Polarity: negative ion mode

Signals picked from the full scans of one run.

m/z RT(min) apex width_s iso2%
146.943 0.04 1.9e1 4 -
469.771 0.04 5.1e0 3 -
307.859 0.06 9.1e0 4 -
174.879 0.07 1.1e1 3 -
134.869 0.08 5.1e0 4 -
160.893 0.08 1.3e1 5 -
103.923 0.08 9.1e0 3 -
165.909 0.08 6.1e0 6 -
190.927 0.10 2.5e1 8 -
235.926 0.10 8.1e0 3 -
496.702 0.10 3.3e0 2 -
457.797 0.13 4.1e0 4 -
103.919 0.14 1.3e1 4 -
118.996 0.14 7.1e0 5 -
159.889 0.14 5.7e0 3 -
152.893 0.14 4.1e0 3 -
162.982 0.17 1.8e1 11 -
235.929 0.17 5.1e0 2 -
100.935 0.18 4.1e0 5 -
278.854 0.18 4.1e0 6 -
160.893 0.19 7.0e0 5 -
174.880 0.22 1.1e1 6 -
100.939 0.22 5.1e0 9 -
134.865 0.22 3.0e0 5 -
117.942 0.23 7.1e0 6 -
115.926 0.24 7.1e0 4 -
137.010 0.25 5.0e1 37 -
262.865 0.25 1.1e1 4 -
128.933 0.26 4.1e0 3 -
178.978 0.27 1.5e1 11 -
206.974 0.28 2.4e1 8 -
146.942 0.28 1.9e1 6 -
263.869 0.28 7.1e0 7 -
156.894 0.28 7.1e0 6 -
134.876 0.28 4.1e0 4 -
217.865 0.29 1.2e1 6 -
162.986 0.30 1.3e1 7 -
190.928 0.31 2.0e1 5 -
117.932 0.31 4.1e0 5 -
210.948 0.32 8.1e0 8 -
